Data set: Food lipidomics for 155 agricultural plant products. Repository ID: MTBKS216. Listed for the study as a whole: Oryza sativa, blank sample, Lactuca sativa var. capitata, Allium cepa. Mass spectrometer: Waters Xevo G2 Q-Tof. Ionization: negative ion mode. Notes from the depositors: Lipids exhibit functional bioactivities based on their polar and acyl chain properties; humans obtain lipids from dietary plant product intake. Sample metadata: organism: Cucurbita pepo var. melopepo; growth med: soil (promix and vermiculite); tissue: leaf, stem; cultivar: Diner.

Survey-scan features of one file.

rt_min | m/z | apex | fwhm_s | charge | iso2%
11.92 | 691.4424 | 7.4e2 | 3 | - | -
11.93 | 937.5433 | 5.0e2 | 2 | 1 | -
11.93 | 755.4450 | 3.3e2 | 2 | - | -
11.93 | 696.4705 | 2.2e2 | 6 | - | -
11.93 | 694.4550 | 4.7e2 | 2 | - | -
11.93 | 201.9582 | 2.1e2 | 3 | - | -
11.94 | 695.4666 | 4.6e2 | 4 | - | -
11.94 | 692.4433 | 3.0e2 | 2 | - | -
11.95 | 732.4493 | 2.6e2 | 3 | - | -
11.95 | 137.0371 | 2.5e2 | 2 | - | -
11.95 | 139.0055 | 2.1e2 | 2 | - | -
11.95 | 698.4781 | 2.3e2 | 5 | - | -
11.95 | 199.8039 | 2.2e2 | 1 | - | -
11.95 | 127.0481 | 2.1e2 | 2 | - | -
11.96 | 692.4331 | 4.3e2 | 2 | - | -
11.96 | 756.4476 | 3.0e2 | 1 | - | -
11.97 | 187.9402 | 2.0e2 | 2 | - | -
11.98 | 691.4329 | 8.0e2 | 4 | - | -
11.98 | 672.4687 | 5.2e2 | 5 | - | -
11.98 | 695.4608 | 4.3e2 | 2 | - | -
11.99 | 696.4800 | 2.1e2 | 2 | - | -
11.99 | 324.7120 | 2.1e2 | 4 | - | -
11.99 | 938.5428 | 2.6e2 | 2 | - | -
12.00 | 136.0505 | 3.1e2 | 1 | - | -
12.00 | 142.8805 | 5.6e2 | 2 | - | -
12.00 | 106.0415 | 4.3e2 | 2 | - | -
12.00 | 951.5212 | 2.9e2 | 4 | - | -
12.00 | 673.4835 | 2.8e2 | 4 | - | -
12.00 | 280.9210 | 2.2e2 | 2 | - | -
12.01 | 144.8817 | 5.6e2 | 5 | - | -
12.01 | 318.7237 | 3.1e2 | 2 | - | -
12.01 | 100.9330 | 7.0e2 | 4 | - | -
12.01 | 320.7196 | 4.3e2 | 5 | - | -
12.02 | 122.0351 | 2.6e2 | 2 | - | -
12.03 | 195.8126 | 7.1e2 | 2 | - | -
12.03 | 158.9768 | 5.4e2 | 4 | - | -
12.03 | 322.7148 | 5.4e2 | 1 | - | -
12.05 | 123.0574 | 3.5e2 | 3 | - | -
12.05 | 696.4804 | 2.9e2 | 1 | - | -
12.05 | 694.4633 | 3.7e2 | 4 | - | -
12.05 | 231.9390 | 2.3e2 | 2 | - | -
12.07 | 158.9736 | 6.0e2 | 3 | - | -
12.07 | 142.8838 | 4.7e2 | 6 | - | -
12.07 | 322.7089 | 3.9e2 | 3 | - | -
12.07 | 187.9410 | 2.1e2 | 2 | - | -
12.07 | 322.7154 | 4.6e2 | 4 | - | -
12.07 | 789.3950 | 2.0e2 | 5 | - | -
12.07 | 692.4460 | 4.5e2 | 2 | - | -
12.08 | 127.0520 | 4.5e2 | 2 | - | -
12.08 | 485.2805 | 3.7e2 | 1 | - | -
12.09 | 697.4728 | 3.7e2 | 2 | - | -
12.10 | 695.4612 | 3.7e2 | 3 | - | -
12.10 | 692.4388 | 3.3e2 | 1 | - | -
12.10 | 951.5096 | 2.8e2 | 2 | - | -
12.10 | 182.8418 | 3.8e2 | 2 | - | -
12.10 | 791.4322 | 2.6e2 | 3 | - | -
12.10 | 673.4827 | 2.8e2 | 1 | 1 | -
12.11 | 485.2898 | 3.0e2 | 2 | - | -
12.11 | 201.9516 | 2.0e2 | 2 | - | -
12.12 | 694.4520 | 4.7e2 | 2 | - | -
12.12 | 937.5280 | 4.4e2 | 2 | 1 | -
12.13 | 195.8085 | 2.8e2 | 2 | - | -
12.13 | 245.9490 | 2.5e2 | 2 | - | -
12.13 | 182.8367 | 2.4e2 | 3 | - | -
12.14 | 146.9696 | 1.9e2 | 3 | - | -
12.14 | 670.4548 | 7.9e2 | 2 | - | -
12.15 | 732.4430 | 6.5e2 | 1 | - | -
12.16 | 120.0573 | 2.3e2 | 2 | - | -
12.16 | 692.4365 | 8.0e2 | 3 | - | -
12.16 | 324.7140 | 3.4e2 | 2 | - | -
12.16 | 106.0438 | 2.5e2 | 3 | - | -
12.16 | 187.9413 | 2.3e2 | 3 | - | -
12.17 | 134.0392 | 2.5e2 | 1 | - | -
12.17 | 672.4779 | 4.5e2 | 2 | - | -
12.17 | 756.4506 | 2.6e2 | 2 | - | -
12.18 | 937.5439 | 4.3e2 | 2 | - | -
12.18 | 231.9297 | 2.1e2 | 3 | - | -
12.18 | 320.7189 | 6.1e2 | 1 | - | -
12.18 | 754.4216 | 3.8e2 | 3 | - | -
12.18 | 144.8863 | 3.1e2 | 1 | - | -
12.19 | 695.4695 | 6.0e2 | 6 | - | -
12.19 | 197.8120 | 3.3e2 | 4 | - | -
12.19 | 124.0475 | 2.3e2 | 2 | - | -
12.19 | 106.0404 | 2.1e2 | 3 | - | -
12.20 | 673.4842 | 3.7e2 | 2 | - | -
12.20 | 811.3708 | 2.0e2 | 2 | - | -
12.20 | 158.9762 | 5.5e2 | 11 | - | -
12.20 | 692.4479 | 4.3e2 | 2 | - | -
12.21 | 144.8831 | 5.5e2 | 2 | - | -
12.21 | 485.2857 | 4.2e2 | 2 | - | -
12.21 | 219.8487 | 4.1e2 | 2 | - | -
12.21 | 696.4821 | 2.6e2 | 3 | - | -
12.21 | 127.0523 | 2.2e2 | 2 | - | -
12.21 | 322.7211 | 4.0e2 | 2 | - | -
12.22 | 187.9439 | 2.8e2 | 6 | - | -
12.22 | 146.9643 | 2.6e2 | 2 | - | -
12.22 | 142.8821 | 2.8e2 | 4 | - | -
12.22 | 204.9335 | 2.1e2 | 2 | - | -
12.23 | 729.4174 | 2.9e2 | 1 | - | -
12.23 | 134.0350 | 2.0e2 | 2 | - | -
12.24 | 485.2971 | 2.0e2 | 2 | - | -
12.24 | 693.4585 | 6.8e2 | 1 | - | -
12.24 | 697.4900 | 4.4e2 | 3 | - | -
12.25 | 148.0502 | 3.3e2 | 3 | - | -
12.25 | 146.9659 | 2.3e2 | 2 | - | -
12.26 | 106.0421 | 2.1e2 | 2 | - | -
12.26 | 324.7216 | 2.0e2 | 1 | - | -
12.27 | 123.0554 | 2.8e2 | 4 | - | -
12.27 | 320.7156 | 4.1e2 | 3 | - | -
12.27 | 139.0064 | 2.1e2 | 2 | - | -
12.28 | 699.5001 | 2.8e2 | 2 | - | -
12.28 | 694.4641 | 2.6e2 | 2 | - | -
12.29 | 134.0350 | 2.4e2 | 2 | - | -
12.29 | 732.4386 | 2.0e2 | 3 | - | -
12.29 | 197.8024 | 2.3e2 | 3 | - | -
12.29 | 127.0508 | 2.1e2 | 2 | - | -
12.30 | 729.4284 | 3.9e2 | 1 | - | -
12.30 | 320.7195 | 2.9e2 | 3 | - | -
12.30 | 322.7184 | 5.4e2 | 2 | - | -
12.30 | 195.8127 | 2.6e2 | 3 | - | -
12.31 | 124.0512 | 2.4e2 | 1 | - | -
12.31 | 732.4640 | 2.1e2 | 2 | - | -
12.31 | 755.4425 | 2.8e2 | 1 | - | -
12.32 | 696.4557 | 3.6e2 | 2 | - | -
12.32 | 754.4389 | 3.0e2 | 2 | - | -
12.32 | 231.9357 | 2.2e2 | 2 | - | -
12.32 | 158.9763 | 6.1e2 | 4 | - | -
12.32 | 100.9289 | 5.3e2 | 2 | - | -
12.32 | 139.0076 | 2.4e2 | 2 | - | -
12.32 | 146.8797 | 2.1e2 | 2 | - | -
12.33 | 951.5127 | 2.1e2 | 4 | - | -
12.33 | 693.4500 | 8.4e2 | 7 | - | -
12.34 | 938.5496 | 5.8e2 | 1 | - | -
12.34 | 756.4473 | 3.9e2 | 2 | - | -
12.35 | 109.0367 | 4.1e2 | 2 | - | -
12.35 | 187.9408 | 3.1e2 | 2 | - | -
12.35 | 727.4203 | 3.0e2 | 1 | - | -
12.35 | 119.9511 | 2.1e2 | 2 | - | -
12.35 | 124.0519 | 2.8e2 | 1 | - | -
12.35 | 937.5364 | 4.4e2 | 2 | - | -
12.35 | 146.9654 | 3.5e2 | 2 | - | -
12.35 | 123.0583 | 2.7e2 | 5 | - | -
12.35 | 127.0533 | 2.0e2 | 2 | - | -
12.36 | 219.8513 | 2.4e2 | 2 | - | -
12.37 | 672.4751 | 5.0e2 | 1 | 1 | -
12.37 | 123.0547 | 4.1e2 | 3 | - | -
12.38 | 136.0558 | 4.8e2 | 1 | - | -
12.38 | 195.8101 | 5.7e2 | 1 | - | -
12.39 | 197.8101 | 5.1e2 | 2 | - | -
12.39 | 322.7150 | 3.9e2 | 1 | - | -
12.39 | 692.4539 | 3.3e2 | 3 | - | -
12.39 | 697.4836 | 3.4e2 | 3 | - | -
12.39 | 789.4013 | 2.2e2 | 2 | - | -
12.40 | 729.4278 | 2.4e2 | 1 | - | -
12.40 | 755.4263 | 2.0e2 | 1 | - | -
12.41 | 485.2796 | 2.9e2 | 3 | - | -
12.42 | 756.4571 | 2.2e2 | 3 | - | -
12.42 | 123.0591 | 2.1e2 | 4 | - | -
12.43 | 754.4250 | 3.3e2 | 1 | - | -
12.43 | 195.8091 | 2.9e2 | 2 | - | -
12.43 | 324.7168 | 2.2e2 | 2 | - | -
12.44 | 187.9387 | 3.6e2 | 1 | - | -
12.44 | 106.0420 | 2.7e2 | 4 | - | -
12.44 | 697.4877 | 2.8e2 | 5 | - | -
12.44 | 698.4817 | 2.2e2 | 2 | - | -
12.45 | 322.7143 | 4.9e2 | 7 | - | -
12.45 | 320.7236 | 2.6e2 | 3 | - | -
12.46 | 139.0075 | 2.6e2 | 1 | - | -
12.46 | 673.4741 | 2.5e2 | 3 | - | -
12.46 | 255.8223 | 2.1e2 | 2 | - | -
12.47 | 137.0258 | 1.9e2 | 1 | - | -
12.47 | 219.8496 | 2.6e2 | 4 | - | -
12.48 | 106.0393 | 2.5e2 | 2 | - | -
12.49 | 754.4214 | 3.9e2 | 2 | - | -
12.50 | 692.4357 | 3.5e2 | 2 | - | -
12.50 | 134.0331 | 3.3e2 | 2 | - | -
12.50 | 791.4079 | 2.4e2 | 3 | - | -
12.50 | 123.0557 | 2.2e2 | 1 | - | -
12.50 | 100.9359 | 6.4e2 | 2 | - | -
12.50 | 144.8824 | 6.2e2 | 2 | - | -
12.50 | 139.0085 | 2.4e2 | 2 | - | -
12.51 | 938.5375 | 3.4e2 | 1 | - | -
12.51 | 320.7166 | 4.5e2 | 3 | - | -
12.51 | 124.0522 | 2.3e2 | 2 | - | -
12.51 | 120.0577 | 2.4e2 | 1 | - | -
12.52 | 694.4443 | 2.8e2 | 2 | - | -
12.52 | 221.8420 | 2.5e2 | 2 | - | -
12.53 | 187.9429 | 4.1e2 | 2 | - | -
12.53 | 112.9978 | 3.4e2 | 2 | - | -
12.53 | 144.8785 | 4.4e2 | 5 | - | -
12.53 | 106.0428 | 2.6e2 | 3 | - | -
12.53 | 110.0424 | 2.0e2 | 3 | - | -
12.54 | 767.4352 | 3.8e2 | 2 | - | -
12.54 | 219.8543 | 2.2e2 | 2 | - | -
12.54 | 174.9564 | 2.0e2 | 1 | - | -
12.55 | 691.4319 | 5.5e2 | 3 | 1 | -
12.55 | 673.4870 | 2.4e2 | 4 | - | -
12.55 | 182.8376 | 2.0e2 | 3 | - | -
12.55 | 100.9330 | 6.0e2 | 2 | - | -
12.55 | 157.9319 | 2.6e2 | 1 | - | -
12.56 | 142.8832 | 4.1e2 | 3 | - | -
12.56 | 696.4715 | 3.1e2 | 4 | - | -
12.56 | 937.5308 | 2.0e2 | 3 | - | -
12.57 | 322.7203 | 4.8e2 | 3 | - | -
12.57 | 694.4563 | 4.5e2 | 2 | - | -
12.57 | 130.0371 | 3.3e2 | 1 | - | -
12.57 | 197.8086 | 3.1e2 | 5 | - | -
12.57 | 146.8818 | 2.0e2 | 5 | - | -
12.58 | 754.4295 | 3.4e2 | 3 | - | -
12.58 | 219.8462 | 2.7e2 | 2 | - | -
12.58 | 756.4476 | 2.4e2 | 4 | - | -
12.59 | 324.7116 | 3.0e2 | 2 | - | -
12.59 | 127.0535 | 2.9e2 | 3 | - | -
12.60 | 737.4382 | 2.4e2 | 4 | - | -
12.61 | 697.4919 | 3.3e2 | 1 | - | -
12.62 | 245.9507 | 3.0e2 | 2 | - | -
12.62 | 139.0090 | 2.1e2 | 3 | - | -
12.62 | 755.4275 | 2.0e2 | 3 | - | -
12.63 | 697.4808 | 4.6e2 | 1 | 1 | 26
12.63 | 134.0358 | 3.0e2 | 1 | - | -
12.63 | 771.3894 | 2.5e2 | 1 | - | -
12.64 | 672.4694 | 5.3e2 | 3 | - | -
12.64 | 144.8829 | 4.8e2 | 4 | - | -
12.64 | 789.4010 | 2.8e2 | 3 | - | -
12.64 | 692.4377 | 6.2e2 | 3 | - | -
12.64 | 124.0540 | 3.1e2 | 5 | - | -
12.64 | 698.4983 | 3.0e2 | 1 | - | -
12.65 | 101.9369 | 2.4e2 | 2 | - | -
12.66 | 100.9333 | 5.6e2 | 4 | - | -
12.66 | 174.9589 | 3.2e2 | 1 | - | -
12.66 | 696.4704 | 2.7e2 | 4 | - | -
12.66 | 324.7118 | 2.4e2 | 2 | - | -
12.66 | 150.0666 | 6.0e2 | 3 | - | -
12.66 | 146.9643 | 2.5e2 | 2 | - | -
12.67 | 158.9756 | 7.2e2 | 3 | - | -
12.67 | 106.0406 | 2.3e2 | 6 | - | -
12.67 | 698.4840 | 2.6e2 | 1 | - | -
12.67 | 123.0567 | 2.4e2 | 3 | - | -
12.68 | 890.4286 | 2.1e2 | 2 | - | -
12.68 | 197.8108 | 2.1e2 | 4 | - | -
12.69 | 673.4768 | 4.0e2 | 2 | - | -
12.69 | 692.4467 | 7.7e2 | 3 | - | -
12.69 | 261.8895 | 2.8e2 | 2 | - | -
12.69 | 697.4861 | 5.2e2 | 5 | - | -
12.70 | 282.9161 | 2.1e2 | 2 | - | -
12.73 | 672.4719 | 5.8e2 | 3 | - | -
12.73 | 692.4384 | 5.6e2 | 4 | - | -
12.73 | 187.9441 | 3.2e2 | 4 | - | -
12.73 | 102.9323 | 2.3e2 | 3 | - | -
12.73 | 732.4465 | 2.0e2 | 2 | - | -
12.74 | 142.8821 | 2.8e2 | 3 | - | -
12.74 | 674.4752 | 2.7e2 | 3 | - | -
12.75 | 791.4163 | 4.8e2 | 2 | - | -
12.75 | 144.8854 | 3.7e2 | 2 | - | -
12.75 | 195.8149 | 2.6e2 | 3 | - | -
12.75 | 136.0496 | 2.2e2 | 3 | - | -
12.76 | 158.9803 | 6.3e2 | 2 | - | -
12.76 | 146.9683 | 2.5e2 | 5 | - | -
12.76 | 696.4706 | 4.4e2 | 5 | - | -
12.76 | 324.7167 | 3.5e2 | 2 | - | -
12.76 | 162.8394 | 2.4e2 | 4 | - | -
12.77 | 219.8472 | 5.3e2 | 7 | - | -
12.77 | 142.8840 | 3.5e2 | 5 | - | -
12.78 | 187.9387 | 2.9e2 | 3 | - | -
12.78 | 768.4317 | 2.5e2 | 2 | - | -
12.78 | 226.9006 | 2.4e2 | 2 | - | -
12.78 | 221.8432 | 5.2e2 | 3 | - | -
12.78 | 182.8354 | 3.0e2 | 2 | - | -
12.79 | 697.4839 | 7.4e2 | 2 | - | -
12.79 | 146.8807 | 4.9e2 | 2 | - | -
12.79 | 100.9310 | 2.7e2 | 3 | - | -
12.79 | 672.4659 | 7.9e2 | 3 | - | -
12.79 | 692.4447 | 6.5e2 | 2 | - | -
12.79 | 174.9531 | 4.2e2 | 2 | - | -
12.80 | 699.4959 | 3.6e2 | 2 | - | -
12.80 | 696.4628 | 3.4e2 | 1 | - | -
12.80 | 136.0545 | 2.6e2 | 1 | - | -
12.80 | 673.4905 | 2.4e2 | 1 | - | -
12.81 | 187.9441 | 2.5e2 | 2 | - | -
12.81 | 158.9764 | 5.4e2 | 6 | - | -
12.81 | 767.4242 | 3.6e2 | 2 | - | -
12.81 | 137.0114 | 3.0e2 | 2 | - | -
12.82 | 320.7163 | 5.5e2 | 4 | - | -
12.82 | 123.0556 | 2.6e2 | 3 | - | -
12.82 | 791.4218 | 2.1e2 | 2 | - | -
12.83 | 162.8387 | 5.7e2 | 2 | - | -
12.83 | 698.4898 | 4.4e2 | 2 | - | -
12.83 | 759.4322 | 2.3e2 | 1 | - | -
12.83 | 937.5426 | 4.0e2 | 1 | - | -
12.84 | 130.0384 | 4.0e2 | 1 | - | -
12.84 | 124.0511 | 3.9e2 | 2 | - | -
12.84 | 322.7156 | 6.4e2 | 6 | - | -
12.84 | 182.8387 | 2.3e2 | 3 | - | -
12.86 | 695.4694 | 7.8e2 | 2 | - | -
12.86 | 189.8625 | 3.7e2 | 2 | - | -
12.86 | 696.4872 | 2.5e2 | 2 | - | -
12.86 | 144.8844 | 4.6e2 | 2 | - | -
12.86 | 160.8393 | 2.9e2 | 3 | - | -
12.86 | 106.0442 | 2.2e2 | 2 | - | -
12.86 | 187.8607 | 2.7e2 | 2 | - | -
12.86 | 157.9306 | 2.4e2 | 1 | - | -
12.87 | 692.4339 | 6.8e2 | 4 | - | -
12.87 | 180.9082 | 2.0e2 | 3 | - | -
12.89 | 672.4711 | 5.9e2 | 4 | - | -
12.89 | 144.8875 | 3.0e2 | 3 | - | -
12.89 | 130.9695 | 5.2e2 | 1 | - | -
12.90 | 695.4689 | 5.7e2 | 3 | - | -
12.90 | 698.4881 | 3.1e2 | 1 | - | -
12.90 | 148.0492 | 2.7e2 | 4 | - | -
12.91 | 144.8829 | 3.4e2 | 5 | - | -
12.91 | 164.8341 | 2.4e2 | 2 | - | -
12.91 | 142.8834 | 2.9e2 | 6 | - | -
12.91 | 106.0413 | 2.9e2 | 2 | - | -
12.91 | 699.4718 | 4.2e2 | 2 | - | -
12.91 | 189.8640 | 3.2e2 | 1 | - | -
12.92 | 692.4418 | 5.4e2 | 3 | - | -
12.93 | 160.8419 | 4.8e2 | 1 | - | -
12.93 | 219.8425 | 3.0e2 | 2 | - | -
12.94 | 697.4715 | 3.0e2 | 2 | - | -
12.94 | 697.4828 | 4.5e2 | 2 | - | -
12.94 | 320.7152 | 3.7e2 | 3 | - | -
12.94 | 190.9289 | 2.8e2 | 2 | - | -
12.94 | 137.0109 | 4.3e2 | 1 | - | -
12.95 | 304.9186 | 3.3e2 | 3 | - | -
12.95 | 142.8786 | 2.1e2 | 2 | - | -
12.95 | 146.9620 | 3.0e2 | 4 | - | -
12.96 | 187.8626 | 3.1e2 | 4 | - | -
12.96 | 694.4684 | 2.4e2 | 3 | - | -
12.96 | 261.8923 | 2.2e2 | 4 | - | -
12.97 | 160.8417 | 6.4e2 | 3 | - | -
12.97 | 189.8619 | 2.7e2 | 1 | - | -
12.98 | 322.7153 | 4.0e2 | 1 | - | -
12.98 | 142.8831 | 2.3e2 | 2 | - | -
12.98 | 318.9290 | 3.6e2 | 2 | - | -
12.98 | 697.4783 | 2.9e2 | 3 | - | -
12.99 | 188.9721 | 2.6e2 | 4 | - | -
12.99 | 130.9698 | 2.2e2 | 4 | - | -
12.99 | 123.0572 | 2.1e2 | 3 | - | -
13.00 | 106.0413 | 2.0e2 | 2 | - | -
13.00 | 298.9992 | 2.6e2 | 2 | - | -
13.01 | 180.9225 | 4.0e2 | 1 | - | -
13.01 | 164.8352 | 1.9e2 | 4 | - | -
13.02 | 671.4647 | 7.0e2 | 3 | - | -
13.02 | 109.0427 | 7.0e2 | 2 | - | -
13.02 | 304.9179 | 5.1e2 | 4 | - | -
13.02 | 219.8465 | 4.9e2 | 2 | - | -
13.02 | 692.4503 | 3.8e2 | 2 | - | -
13.02 | 128.8779 | 2.4e2 | 1 | - | -
13.02 | 126.8839 | 3.9e2 | 2 | - | -
13.02 | 146.9690 | 2.7e2 | 3 | - | -
13.03 | 670.4517 | 5.5e2 | 4 | - | -
13.03 | 130.9665 | 2.7e2 | 2 | - | -
13.03 | 182.8385 | 2.4e2 | 3 | - | -
13.03 | 162.8396 | 4.5e2 | 4 | - | -
13.03 | 304.9114 | 4.3e2 | 3 | - | -
13.03 | 182.9277 | 2.4e2 | 2 | - | -
13.04 | 134.8660 | 2.8e2 | 4 | - | -
13.04 | 320.7252 | 5.5e2 | 3 | - | -
13.05 | 132.8677 | 2.5e2 | 4 | - | -
13.05 | 142.8817 | 2.7e2 | 1 | - | -
13.05 | 188.9764 | 2.4e2 | 2 | - | -
13.05 | 124.0536 | 2.0e2 | 2 | - | -
13.06 | 160.8410 | 5.5e2 | 2 | - | -
13.06 | 695.4799 | 2.0e2 | 2 | - | -
13.07 | 671.4697 | 3.7e2 | 2 | - | -
13.07 | 219.8469 | 3.5e2 | 2 | - | -
13.07 | 182.9184 | 2.6e2 | 2 | - | -
13.09 | 170.8692 | 2.7e2 | 3 | - | -
13.09 | 130.9682 | 3.0e2 | 2 | - | -
13.09 | 162.8443 | 5.2e2 | 3 | - | -
13.10 | 694.4622 | 2.9e2 | 2 | - | -
13.10 | 695.4554 | 2.1e2 | 2 | - | -
13.10 | 189.8618 | 2.6e2 | 4 | - | -
13.11 | 671.4625 | 5.1e2 | 2 | - | -
13.11 | 691.4326 | 5.1e2 | 1 | - | -
13.11 | 320.7176 | 4.4e2 | 6 | - | -
13.11 | 102.9498 | 2.4e2 | 2 | - | -
13.11 | 182.9258 | 8.5e2 | 2 | - | -
13.11 | 142.8848 | 3.1e2 | 2 | - | -
13.12 | 278.7418 | 3.3e2 | 1 | - | -
13.12 | 109.0416 | 5.6e2 | 5 | - | -
13.12 | 113.0001 | 2.5e2 | 1 | - | -
13.13 | 697.4689 | 2.7e2 | 2 | - | -
13.13 | 256.9544 | 2.3e2 | 3 | - | -
13.13 | 182.9282 | 3.7e2 | 2 | - | -
13.13 | 221.8438 | 3.4e2 | 4 | - | -
13.13 | 318.7182 | 2.8e2 | 2 | - | -
13.13 | 188.9722 | 2.4e2 | 2 | - | -
13.13 | 106.0390 | 1.9e2 | 2 | - | -
13.14 | 671.4671 | 4.6e2 | 7 | - | -
13.14 | 695.4660 | 3.3e2 | 1 | - | -
13.14 | 178.9781 | 2.5e2 | 3 | - | -
13.14 | 187.8658 | 2.4e2 | 3 | - | -
13.16 | 210.9522 | 5.1e2 | 2 | - | -
13.16 | 106.0448 | 3.4e2 | 1 | - | -
13.17 | 205.9386 | 2.4e2 | 2 | - | -
13.17 | 253.0033 | 2.5e2 | 2 | - | -
13.18 | 671.4555 | 4.2e2 | 4 | - | -
13.18 | 187.8648 | 3.5e2 | 1 | - | -
13.19 | 182.8376 | 3.8e2 | 1 | - | -
